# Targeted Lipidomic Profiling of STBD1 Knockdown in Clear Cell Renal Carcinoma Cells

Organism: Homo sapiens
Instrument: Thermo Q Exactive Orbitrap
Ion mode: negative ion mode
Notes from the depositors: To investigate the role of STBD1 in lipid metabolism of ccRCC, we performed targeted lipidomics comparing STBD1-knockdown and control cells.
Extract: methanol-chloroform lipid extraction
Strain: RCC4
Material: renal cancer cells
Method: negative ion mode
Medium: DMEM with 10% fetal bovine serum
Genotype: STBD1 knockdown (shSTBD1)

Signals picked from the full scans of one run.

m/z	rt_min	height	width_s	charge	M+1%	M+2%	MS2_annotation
687.5437	8.08	4.8e5	10	1	58	-
903.5222	8.08	4.0e5	10	1	63	17	C44H81NaO15P-
951.5280	8.08	2.6e5	10	-	-	-
805.5244	8.08	2.3e5	10	1	41	-
835.5345	8.11	6.4e6	10	1	49	14	PI 34:1, C43H81O13P [M-H]-
906.6161	8.11	4.4e6	8	1	55	17	C47H88NO15-
974.6033	8.11	9.5e5	8	1	47	-
896.5872	8.11	7.0e5	8	1	57	41
860.6104	8.11	6.0e5	8	1	44	-
873.5498	8.11	2.0e5	11	1	51	-	PI 37:3, C46H83O13P [M-H]-
737.5373	8.14	7.1e5	8	1	48	-
738.5083	8.14	2.3e5	8	-	-	-
937.5809	8.14	1.9e5	6	1	80	-	PI 42:6, C51H87O13P [M-H]-
834.5295	8.17	1.4e6	10	-	-	-
799.5499	8.17	4.6e5	10	-	-	-	PG 38:3, C44H81O10P [M-H]-
473.2826	8.17	4.1e5	13	1	37	-
265.1479	8.17	3.9e5	10	-	-	-
563.2277	8.17	3.3e5	6	-	-	-
761.5334	8.17	2.9e5	10	1	43	-	PG 35:1, C41H79O10P [M-H]-
856.5110	8.17	2.8e5	6	-	-	-	C46H76NNaO10P-
486.2798	8.17	2.6e5	6	-	-	-
545.3463	8.17	2.3e5	6	-	-	-
924.4996	8.17	2.0e5	8	-	-	-
861.5498	8.19	1.3e7	10	1	46	14
760.5583	8.19	8.1e5	6	1	34	-
876.5763	8.19	7.2e5	11	1	50	-	PC 40:7, C48H82NO8P [M+HCOO]-
818.5173	8.19	5.2e5	11	1	45	17
929.5376	8.19	4.4e5	11	1	46	15	C46H83NaO15P-
740.5012	8.19	2.7e5	6	1	37	33
772.6091	8.19	2.5e5	10	1	36	-
700.5283	8.19	2.2e5	8	-	-	-
885.5499	8.22	2.8e7	6	1	52	16
750.5291	8.22	4.3e6	11	1	46	14	PC 30:0, C38H76NO8P [M+HCOO]-
953.5370	8.22	1.4e6	8	1	53	18
850.6251	8.22	8.1e5	10	1	46	13
1021.5241	8.22	4.0e5	8	1	55	-
781.6321	8.22	3.2e5	10	-	-	-
221.3881	8.22	2.2e5	6	-	-	-
722.6163	8.22	2.1e5	11	1	43	-
782.6380	8.24	7.4e6	10	1	47	13
585.3291	8.24	2.2e6	6	1	47	16
918.6130	8.24	2.8e5	11	1	46	-
911.5656	8.27	3.3e6	8	1	57	16	PI 40:5, C49H85O13P [M-H]-
561.5230	8.27	9.1e5	6	1	38	-
551.4944	8.27	3.5e5	6	-	-	-
1070.6838	8.27	3.1e5	8	-	-	-
659.5134	8.30	3.1e5	6	1	35	-
773.5808	8.30	2.3e5	10	-	-	-	SM 36:2;O2, C41H81N2O6P [M+HCOO]-
554.4790	8.33	2.6e6	7	1	34	7
544.4504	8.33	9.6e5	7	1	35	32
810.5657	8.33	3.9e5	10	1	58	-
766.5149	8.33	2.4e5	10	1	40	37
571.4694	8.33	2.2e5	7	1	39	-
716.5226	8.33	1.9e5	15	1	49	-
980.5083	8.33	1.7e5	12	1	66	-
776.5450	8.35	1.0e7	15	1	44	12
844.5324	8.35	1.2e6	13	1	49	13
912.5203	8.35	4.7e5	12	1	54	17
782.4953	8.35	1.8e5	15	1	45	-
760.5137	8.38	1.5e6	13	1	40	65	PS 34:1, C40H76NO10P [M-H]-
894.5475	8.38	2.2e5	10	1	57	-
826.5609	8.41	1.9e6	10	1	54	-
836.5816	8.41	2.2e5	10	1	47	-
720.4975	8.43	7.8e6	8	1	44	12	C41H71NO7P-
747.5181	8.43	2.2e6	11	1	45	-
788.4851	8.43	7.5e5	8	1	47	14	C42H72NNaO9P-
856.4718	8.43	2.1e5	10	1	51	-
856.5117	8.43	1.7e5	10	-	-	-
788.5246	8.46	1.6e6	8	1	53	13	PE 40:7, C45H76NO8P [M-H]-
786.5295	8.46	1.3e6	23	1	47	-	PS 36:2, C42H78NO10P [M-H]-
810.5298	8.46	5.4e5	10	1	60	-
815.5061	8.46	2.0e5	15	1	35	-
580.4949	8.49	3.4e6	8	1	42	9	C35H66NO5-
852.5763	8.49	2.1e6	11	1	48	16	PC 38:5, C46H82NO8P [M+HCOO]-
570.4661	8.49	9.8e5	7	1	36	25
597.4851	8.49	3.9e5	7	-	-	-
1420.0618	8.49	2.7e5	7	1	111	-
694.4720	8.49	2.5e5	8	-	-	-
873.5507	8.49	1.7e5	7	-	-	-
744.5635	8.51	2.7e7	6	1	45	13	C41H78NO10-
734.5345	8.51	4.5e6	8	1	46	38
812.5510	8.51	2.3e6	6	1	40	15
746.5144	8.51	1.6e6	8	-	-	-
761.5533	8.51	1.4e6	6	1	48	11
698.5576	8.51	1.2e6	8	1	67	12
858.5403	8.51	1.1e6	8	1	57	-
908.6319	8.51	8.7e5	6	1	53	-	C47H90NO15-
836.5443	8.51	7.8e5	10	1	55	17	PS 40:5, C46H80NO10P [M-H]-
783.5731	8.51	5.0e5	6	1	59	-
880.5387	8.51	4.0e5	6	1	36	-
749.5814	8.54	6.3e6	8	1	43	11
817.5693	8.54	6.8e5	10	1	49	-
773.5339	8.54	3.8e5	11	1	58	-	PG 36:2, C42H79O10P [M-H]-
689.5592	8.54	3.0e5	8	-	-	-
814.5005	8.54	1.8e5	8	-	-	-
878.5916	8.57	5.7e5	11	1	52	16	PC 40:6, C48H84NO8P [M+HCOO]-
834.5659	8.57	1.9e5	10	1	51	-
802.5607	8.59	6.7e6	18	1	48	12	PC 34:2, C42H80NO8P [M+HCOO]-
870.5478	8.59	7.9e5	15	1	59	14
938.5360	8.59	2.9e5	13	1	59	21
722.5128	8.62	8.1e5	8	1	40	11	C41H74NO7P [M-H]-
688.4924	8.62	8.1e5	10	1	47	9
911.5659	8.65	1.7e5	8	-	-	-
1023.5411	8.65	1.7e5	8	1	74	-
887.5658	8.68	5.4e6	8	1	54	17
738.5083	8.68	1.3e6	8	1	42	10
955.5538	8.68	5.0e5	8	1	51	19	C48H85NaO15P-
849.5498	8.68	4.5e5	10	1	53	-	PI 35:1, C44H83O13P [M-H]-
770.5788	8.68	1.8e5	6	1	52	-
828.5764	8.70	4.2e6	14	1	52	14
896.5638	8.70	5.2e5	11	1	55	18
875.5658	8.70	3.5e5	14	1	48	19	PI 37:2, C46H85O13P [M-H]-
761.5823	8.70	2.7e5	8	1	46	15
964.5508	8.70	2.3e5	11	1	51	21
714.5082	8.73	1.7e6	11	1	44	9	PE 34:2, C39H74NO8P [M-H]-
775.5501	8.73	6.7e5	11	-	-	-
782.4960	8.73	2.5e5	10	1	37	-
764.5219	8.76	3.8e6	8	1	46	13
832.5097	8.76	5.3e5	6	1	48	-
556.4947	8.76	5.1e5	6	-	-	-
734.5369	8.76	3.1e5	10	-	-	-
900.4972	8.76	2.1e5	6	1	66	-
836.5806	8.78	4.6e5	10	1	53	-
1173.7605	8.81	5.6e5	6	1	78	-
791.5409	8.81	2.8e5	6	-	-	-
865.5917	8.84	2.3e6	13	1	48	14
933.5790	8.84	5.6e5	16	1	58	17
1618.1960	8.84	2.5e5	8	1	83	36
1001.5669	8.84	1.9e5	18	-	-	-
797.6045	8.87	3.1e7	11	1	44	12
796.5983	8.87	1.9e6	10	-	-	-
1175.7761	8.87	9.1e5	8	1	78	41
814.5012	8.87	5.4e5	10	1	49	-
1550.2079	8.87	4.6e5	8	1	101	51
787.5751	8.87	4.3e5	13	1	59	31
737.5840	8.87	4.3e5	13	1	35	18
434.7825	8.87	3.3e5	6	-	-	-
1499.1152	8.87	1.9e5	8	1	91	-
664.4271	8.87	1.7e5	10	-	-	-
795.9706	8.87	1.7e5	8	-	-	-
575.5386	8.89	7.2e7	6	1	38	8
746.5133	8.89	7.7e6	10	1	51	13
574.5326	8.89	4.7e6	8	-	-	-
529.5329	8.89	2.1e6	6	1	34	5
674.4550	8.89	5.3e5	10	1	36	-
614.5496	8.89	5.1e5	10	1	48	-
1068.0584	8.89	3.9e5	6	1	80	-
1277.0518	8.89	2.6e5	6	1	68	-
573.5269	8.89	2.1e5	5	-	-	-
565.5098	8.92	7.3e6	8	1	35	31
790.5618	8.92	2.3e6	11	1	45	12
592.5289	8.92	1.4e6	10	1	36	9
643.5261	8.92	8.2e5	10	1	35	-
812.5451	8.92	7.6e5	11	1	51	-
564.5035	8.92	6.1e5	6	-	-	-
689.5163	8.92	5.1e5	10	1	58	14
810.5648	8.92	2.8e5	10	1	49	-	C44H80NO7P [M+HCOO]-
611.4574	8.92	1.9e5	10	-	-	-
855.5613	8.92	1.9e5	13	-	-	-
609.4588	8.92	1.8e5	10	-	-	-
746.5790	8.94	4.9e6	6	1	42	11	C41H80NO10-
568.4942	8.94	6.7e5	6	1	48	-
814.5652	8.94	4.0e5	6	-	-	-
700.5734	8.94	2.5e5	6	1	38	-
619.5646	8.94	2.1e5	11	1	61	-
558.4663	8.94	1.7e5	6	-	-	-
740.5240	8.97	2.1e6	10	1	46	11	PE 36:3, C41H76NO8P [M-H]-
772.5289	8.97	2.1e6	10	1	49	29	C45H75NO7P-
736.5503	8.97	1.5e6	8	1	41	22
913.5816	8.97	1.1e6	8	1	60	21	PI 40:4, C49H87O13P [M-H]-
854.5918	8.97	9.8e5	13	1	56	16	PC 38:4, C46H84NO8P [M+HCOO]-
808.5122	8.97	2.2e5	10	-	-	-
840.5169	8.97	2.2e5	8	-	-	-	C46H76NNaO9P-
858.5499	8.97	2.0e5	11	1	58	54
887.5659	9.00	2.7e6	8	1	53	16	PI 38:3, C47H85O13P [M-H]-
955.5535	9.00	2.4e5	6	1	47	-
816.5767	9.02	1.5e6	13	1	55	13	PC 35:2, C43H82NO8P [M+HCOO]-
734.5118	9.02	2.6e5	8	1	48	-
598.5057	9.02	2.1e5	6	-	-	-
884.5644	9.02	2.0e5	13	1	50	20
832.5119	9.05	5.2e5	8	1	47	-
764.5237	9.08	3.8e6	8	1	48	-
837.5499	9.08	9.4e5	7	1	55	20	PI 34:0, C43H83O13P [M-H]-
875.5667	9.08	2.6e5	7	1	44	-	PI 37:2, C46H85O13P [M-H]-
900.4991	9.08	1.9e5	8	1	47	22
758.5792	9.11	6.3e5	7	1	42	-	C42H80NO10-
939.5971	9.11	4.5e5	8	1	57	-	PI 42:5, C51H89O13P [M-H]-
812.5812	9.13	7.7e5	11	1	48	16	C44H82NO7P [M+HCOO]-
709.5520	9.16	2.4e6	8	1	40	11
777.5404	9.16	3.4e5	8	-	-	-
708.5464	9.16	2.1e5	7	-	-	-
931.5531	9.19	9.7e5	10	1	58	13	C46H85NaO15P-
762.5656	9.19	8.7e5	20	1	44	13
838.5968	9.19	7.0e5	12	1	45	12	C46H84NO7P [M+HCOO]-
999.5397	9.19	2.9e5	10	1	57	21
702.5086	9.19	2.9e5	8	1	49	7
863.5656	9.22	1.4e7	8	1	48	14
722.5132	9.22	1.4e7	8	1	46	12	C41H73NO7P-
790.5010	9.22	1.4e6	8	1	45	11
672.4977	9.22	6.7e5	10	1	44	-
